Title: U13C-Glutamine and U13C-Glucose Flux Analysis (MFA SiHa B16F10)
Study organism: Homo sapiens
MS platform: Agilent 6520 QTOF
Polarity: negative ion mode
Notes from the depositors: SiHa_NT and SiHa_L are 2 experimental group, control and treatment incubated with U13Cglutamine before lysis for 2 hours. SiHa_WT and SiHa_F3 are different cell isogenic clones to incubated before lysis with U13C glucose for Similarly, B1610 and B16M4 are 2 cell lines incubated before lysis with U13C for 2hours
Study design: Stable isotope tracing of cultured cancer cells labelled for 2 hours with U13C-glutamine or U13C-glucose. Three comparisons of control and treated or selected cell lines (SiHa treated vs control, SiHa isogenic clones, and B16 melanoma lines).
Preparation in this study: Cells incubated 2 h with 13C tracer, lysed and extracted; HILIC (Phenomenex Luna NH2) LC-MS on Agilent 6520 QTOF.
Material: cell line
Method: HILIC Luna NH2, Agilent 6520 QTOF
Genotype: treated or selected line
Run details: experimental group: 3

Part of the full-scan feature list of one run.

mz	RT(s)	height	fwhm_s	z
212.907	1036	3.1e3	37	-
290.877	1036	1.8e3	7	-
250.863	1036	1.7e3	22	-
392.822	1036	1.6e3	8	-
271.096	1036	1.2e3	22	-
388.800	1036	1.0e3	35	-
197.906	1037	1.5e3	22	-
406.806	1037	1.4e3	43	-
173.076	1037	1.1e3	17	-
156.986	1038	1.7e3	20	-
216.872	1038	1.2e3	9	-
271.884	1038	1.1e3	12	-
134.894	1039	1.7e3	14	-
160.892	1039	1.2e3	23	-
178.894	1040	2.5e3	25	-
233.048	1041	1.0e3	10	-
310.836	1042	2.1e3	17	-
351.859	1042	2.1e3	14	-
294.866	1042	1.8e3	10	-
348.843	1042	1.6e3	21	-
325.007	1042	1.3e3	19	-
247.058	1042	1.3e3	20	-
154.884	1043	1.8e3	17	-
236.949	1044	1.8e3	22	1
193.905	1044	1.3e3	51	-
362.050	1046	3.0e3	21	-
956.973	1046	2.2e3	11	-
691.975	1046	2.0e3	5	-
117.026	1046	1.1e3	23	-
254.880	1047	2.7e3	13	-
249.017	1047	1.9e3	10	-
271.097	1047	1.6e3	189	-
250.866	1047	1.5e3	13	-
283.264	1047	1.2e3	51	-
275.879	1047	1.1e3	6	-
367.067	1048	1.9e3	19	-
370.825	1049	1.2e3	11	-
137.934	1049	1.1e3	7	-
285.040	1049	1.1e3	16	-
118.933	1049	1.1e3	6	-
222.887	1050	1.1e3	9	-
290.865	1050	1.0e3	12	-
428.829	1050	1.0e3	17	-
214.912	1051	1.9e3	16	-
310.894	1052	2.1e3	9	1
332.852	1053	2.1e3	35	-
285.098	1053	1.3e3	60	-
270.929	1054	3.1e3	28	-
352.858	1056	2.0e3	29	-
348.838	1056	1.5e3	12	-
198.907	1056	1.3e3	30	-
254.882	1057	2.5e3	32	-
238.869	1057	1.3e3	6	-
122.968	1057	1.2e3	18	-
332.856	1059	1.8e3	8	-
193.054	1059	1.4e3	16	-
233.048	1060	1.3e3	13	-
260.878	1060	1.2e3	14	-
330.891	1061	2.2e3	15	-
204.913	1062	3.2e3	90	-
308.836	1062	2.8e3	32	-
449.290	1063	1.3e3	11	1
461.290	1063	1.2e3	64	-
254.958	1064	1.7e3	34	-
447.274	1064	1.4e3	123	-
405.157	1064	1.0e3	55	-
120.034	1065	1.1e3	5	-
326.842	1067	1.1e3	19	-
685.201	1068	2.4e3	24	-
294.875	1068	1.4e3	24	-
447.271	1068	1.2e3	9	-
222.886	1068	1.1e3	61	-
196.993	1069	1.6e3	56	-
192.070	1069	1.4e3	27	-
146.028	1069	1.0e3	49	-
255.232	1070	1.3e3	30	-
271.879	1071	1.3e3	52	-
422.089	1071	1.3e3	21	-
233.046	1071	1.2e3	15	-
249.019	1072	1.7e3	18	-
250.869	1072	1.4e3	27	-
285.048	1072	1.3e3	46	-
230.911	1073	1.7e3	7	-
177.900	1073	1.2e3	13	-
174.059	1074	2.1e3	91	-
208.071	1074	1.4e3	76	-
214.913	1075	2.3e3	13	-
348.834	1075	1.7e3	23	-
177.037	1075	1.6e3	41	-
155.060	1075	1.2e3	102	-
740.186	1076	1.1e3	21	-
342.825	1076	1.1e3	46	-
317.968	1077	1.8e3	20	-
292.972	1077	1.7e3	14	-
216.019	1077	1.6e3	11	-
205.040	1077	1.4e3	11	-
358.798	1077	1.2e3	24	-
275.105	1078	1.3e3	140	-
308.078	1078	1.1e3	14	-
308.081	1079	1.3e3	7	-
337.903	1079	1.1e3	20	-
115.023	1080	2.1e3	17	-
294.987	1080	1.5e3	16	-
205.036	1080	1.4e3	12	-
294.873	1080	1.3e3	6	-
196.906	1081	3.5e3	11	-
402.994	1081	1.3e3	24	-
261.127	1081	1.0e3	69	-
705.989	1082	3.8e3	4	-
999.918	1082	3.5e3	4	-
1001.917	1082	3.5e3	5	1
156.988	1082	2.5e3	42	-
120.038	1082	2.5e3	6	-
691.973	1082	2.5e3	7	-
579.026	1082	2.0e3	17	1
880.022	1082	1.6e3	96	-
228.976	1082	1.5e3	16	-
1033.990	1082	1.2e3	6	-
211.077	1082	1.0e3	24	-
113.016	1083	2.8e3	19	-
111.009	1083	2.8e3	20	-
308.886	1083	1.9e3	25	-
296.999	1083	1.4e3	18	-
260.880	1083	1.2e3	5	-
114.019	1084	2.7e3	16	-
112.013	1084	2.3e3	15	-
585.046	1085	1.8e3	18	-
275.012	1085	1.3e3	22	-
312.975	1085	1.0e3	14	-
197.038	1087	3.1e3	17	-
742.068	1087	2.0e3	21	1
230.983	1087	1.5e3	19	-
129.019	1087	1.4e3	30	-
285.100	1087	1.2e3	10	-
312.849	1087	1.1e3	12	-
270.930	1088	3.3e3	20	-
780.024	1089	1.2e3	21	1
116.026	1089	1.1e3	7	-
254.961	1090	1.9e3	20	-
230.909	1090	1.7e3	24	-
249.017	1091	2.0e3	26	-
273.883	1091	1.9e3	75	-
211.915	1091	1.5e3	11	-
238.861	1091	1.3e3	31	-
352.855	1092	1.7e3	13	-
192.068	1093	1.6e3	7	-
252.855	1096	1.3e3	10	-
156.988	1097	2.4e3	32	-
254.885	1097	2.2e3	23	-
177.034	1097	1.3e3	8	-
276.857	1098	1.7e3	35	-
358.801	1098	1.2e3	33	-
214.908	1099	2.3e3	15	-
350.856	1099	2.1e3	61	1
332.862	1099	1.4e3	4	-
155.061	1099	1.2e3	13	-
209.978	1100	1.5e3	13	-
238.867	1100	1.4e3	14	-
475.302	1100	1.3e3	177	-
230.860	1103	3.8e3	172	-
192.952	1104	3.2e3	133	-
348.835	1105	1.8e3	35	-
254.958	1105	1.7e3	36	-
326.838	1106	1.1e3	30	-
209.977	1107	1.3e3	11	-
352.859	1108	1.7e3	15	-
344.031	1108	1.4e3	41	-
459.309	1108	1.4e3	31	-
271.882	1108	1.3e3	32	-
193.033	1109	2.6e3	7	-
318.148	1109	1.0e3	114	-
134.972	1110	1.6e3	160	-
157.123	1110	1.2e3	149	-
275.108	1110	1.2e3	10	-
330.885	1111	2.0e3	14	-
293.891	1111	1.6e3	63	-
230.910	1112	1.7e3	5	-
416.269	1112	1.6e3	202	-
326.843	1112	1.1e3	13	-
310.897	1113	3.4e3	28	-
310.838	1113	2.1e3	17	-
332.855	1113	1.6e3	11	-
140.938	1113	1.3e3	128	-
461.290	1113	1.0e3	24	-
254.881	1114	2.3e3	7	-
350.850	1114	1.9e3	9	-
249.016	1115	1.9e3	10	-
407.026	1116	1.3e3	14	-
216.018	1117	2.3e3	28	-
233.042	1117	1.2e3	9	-
439.966	1118	2.6e3	22	-
193.903	1118	1.3e3	42	-
423.993	1118	1.2e3	15	-
211.075	1118	1.1e3	14	-
351.950	1119	2.0e3	25	-
134.935	1119	1.6e3	223	-
368.829	1119	1.2e3	18	-
354.843	1119	1.2e3	11	-
192.949	1120	2.9e3	13	-
271.878	1120	1.7e3	29	-
219.562	1120	1.5e3	21	-
191.022	1121	1.5e3	18	-
330.899	1122	2.1e3	15	-
177.038	1123	1.5e3	53	-
330.844	1123	1.4e3	12	-
233.047	1123	1.1e3	6	-
250.869	1124	1.6e3	63	-
407.017	1124	1.2e3	13	-
310.893	1125	3.8e3	23	-
253.020	1125	2.3e3	208	-
424.977	1125	1.8e3	20	-
406.004	1125	1.3e3	14	-
459.305	1125	1.1e3	10	-
238.862	1125	1.1e3	12	-
410.018	1126	2.8e3	21	-
230.908	1127	1.7e3	24	-
445.967	1128	2.4e3	23	-
249.018	1128	2.0e3	46	-
312.988	1128	1.2e3	58	-
208.069	1129	1.1e3	21	-
308.882	1130	1.7e3	10	-
403.999	1131	2.4e3	21	-
478.906	1131	1.5e3	19	-
337.899	1131	1.5e3	57	-
411.022	1131	1.4e3	21	-
404.998	1131	1.3e3	21	-
328.051	1131	1.2e3	26	-
195.030	1132	1.5e3	7	-
323.026	1132	1.0e3	22	-
370.862	1133	2.7e3	14	-
263.010	1134	2.6e3	51	-
485.962	1134	2.3e3	22	-
465.979	1134	1.9e3	24	1
429.030	1134	1.7e3	21	-
348.833	1134	1.6e3	15	-
468.993	1135	2.9e3	22	-
503.997	1135	2.7e3	23	1
134.047	1135	1.9e3	21	-
254.885	1135	1.8e3	4	-
158.927	1135	1.3e3	28	-
453.018	1135	1.3e3	18	-
368.801	1135	1.2e3	9	-
501.933	1137	2.5e3	18	-
176.924	1137	2.4e3	47	-
196.993	1137	1.7e3	35	-
412.821	1137	1.2e3	14	-
254.956	1137	1.2e3	16	-
541.949	1137	1.1e3	14	-
637.938	1138	1.2e3	17	-
235.180	1138	1.1e3	10	-
464.979	1139	2.3e3	21	-
561.908	1139	1.1e3	17	-
293.891	1140	2.0e3	28	-
469.992	1140	1.5e3	22	-
332.851	1140	1.3e3	10	-
433.044	1140	1.3e3	19	-
294.886	1141	2.1e3	64	-
354.849	1141	1.1e3	22	-
691.975	1142	1.7e3	5	-
196.993	1142	1.5e3	55	-
120.038	1142	1.5e3	14	-
983.993	1142	1.1e3	5	-
170.892	1143	1.3e3	124	-
255.232	1143	1.3e3	12	-
195.029	1143	1.2e3	6	-
983.001	1144	1.4e3	56	-
326.838	1145	1.3e3	29	-
250.871	1146	1.5e3	21	-
338.895	1147	1.4e3	52	-
459.310	1147	1.1e3	23	-
214.912	1148	2.8e3	19	-
190.900	1149	2.2e3	173	-
332.859	1149	1.8e3	21	-
60.994	1149	1.2e3	23	-
259.921	1149	1.0e3	36	-
255.235	1150	1.2e3	4	-
150.944	1151	2.6e3	199	-
330.845	1152	1.6e3	9	-
156.986	1153	2.5e3	63	-
358.801	1153	1.0e3	44	-
263.011	1154	2.2e3	7	-
308.882	1154	1.7e3	4	-
308.836	1155	3.7e3	88	-
350.852	1155	1.9e3	6	-
94.981	1156	3.4e3	189	-
348.838	1156	1.8e3	23	-
252.864	1156	1.5e3	7	-
192.069	1156	1.4e3	122	-
193.050	1156	1.2e3	11	-
364.803	1156	1.1e3	81	-
230.908	1157	1.7e3	36	-
285.047	1157	1.6e3	110	-
235.181	1158	1.0e3	29	-
249.018	1159	1.8e3	18	-
432.263	1159	1.1e3	49	-
263.007	1160	2.3e3	6	1
344.031	1160	1.4e3	23	-
254.884	1163	2.3e3	32	-
254.959	1163	1.5e3	24	-
376.023	1164	1.4e3	13	-
146.029	1164	1.2e3	80	-
233.046	1165	1.3e3	12	-
193.051	1167	1.2e3	24	-
255.232	1168	1.2e3	54	-
263.011	1169	2.7e3	9	-
230.910	1169	1.7e3	21	-
384.966	1170	1.6e3	21	-
276.865	1170	1.3e3	12	-
368.856	1170	1.1e3	9	-
354.850	1170	1.1e3	17	-
376.943	1171	1.4e3	17	-
272.089	1171	1.1e3	10	-
370.861	1172	2.9e3	27	-
379.952	1172	1.2e3	12	-
308.881	1173	1.4e3	6	-
341.998	1174	2.4e3	19	-
252.854	1174	1.8e3	20	-
381.965	1174	1.4e3	17	-
461.289	1174	1.1e3	37	-
338.989	1175	2.5e3	23	-
330.842	1175	1.7e3	10	-
193.903	1175	1.2e3	83	-
404.975	1176	1.3e3	18	-
247.036	1177	2.8e3	28	-
344.014	1177	2.6e3	21	-
254.958	1177	1.6e3	44	-
249.023	1177	1.6e3	13	-
233.042	1177	1.3e3	10	-
313.994	1178	2.3e3	22	-
332.858	1178	1.7e3	17	-
265.040	1178	1.2e3	20	-
351.950	1180	1.6e3	21	-
177.035	1180	1.6e3	58	-
312.897	1180	1.4e3	17	-
479.972	1181	1.7e3	20	-
449.289	1181	1.7e3	284	-
195.033	1181	1.5e3	21	-
233.045	1181	1.4e3	12	-
308.840	1182	3.6e3	6	-
433.294	1182	2.0e3	238	-
216.019	1182	1.6e3	16	-
254.953	1182	1.3e3	10	-
447.273	1182	1.3e3	28	-
448.035	1182	1.1e3	22	-
294.886	1183	2.8e3	39	-
983.001	1183	1.4e3	64	-
263.009	1184	2.9e3	26	-
312.985	1184	1.3e3	25	-
368.853	1185	1.1e3	18	-
447.033	1186	2.8e3	22	-
252.866	1186	1.5e3	13	-
170.893	1186	1.1e3	36	-
344.025	1187	1.7e3	18	-
177.041	1188	1.5e3	32	-
156.985	1189	2.2e3	32	-
211.078	1189	1.2e3	23	-
414.858	1189	1.1e3	14	-
382.549	1190	1.5e3	31	-
275.105	1190	1.0e3	6	-
330.845	1192	2.0e3	30	-
276.865	1193	1.1e3	13	-
198.907	1193	1.1e3	70	-
271.881	1194	2.0e3	82	-
249.020	1194	1.9e3	25	-
233.041	1194	1.3e3	7	-
371.539	1197	2.1e3	22	2
368.804	1197	1.5e3	39	-
174.058	1198	1.6e3	7	-
330.898	1199	3.1e3	134	-
249.024	1200	1.6e3	7	-
196.993	1201	1.4e3	22	-
534.807	1201	1.2e3	19	-
354.850	1201	1.2e3	26	-
211.913	1203	1.8e3	166	-
275.107	1203	1.5e3	19	-
374.853	1203	1.4e3	57	-
350.858	1204	3.0e3	58	-
176.924	1205	2.3e3	77	-
176.981	1205	2.1e3	94	-
475.304	1205	1.1e3	25	-
503.958	1207	1.9e3	20	-
557.888	1207	1.7e3	23	-
541.918	1207	1.5e3	18	-
332.850	1207	1.5e3	27	-
238.870	1207	1.1e3	5	-
323.033	1207	1.1e3	6	-
233.040	1208	1.5e3	10	-
410.017	1208	1.3e3	8	-
193.053	1208	1.2e3	21	-
157.123	1208	1.1e3	101	-
322.045	1209	1.4e3	24	-
490.989	1209	1.4e3	6	-
134.969	1210	1.1e3	7	-
521.925	1212	1.7e3	25	-
345.015	1212	1.7e3	7	-
174.060	1212	1.6e3	22	-
254.892	1212	1.5e3	19	-
404.001	1212	1.2e3	30	-
364.889	1212	1.2e3	21	-
486.984	1213	2.6e3	21	-
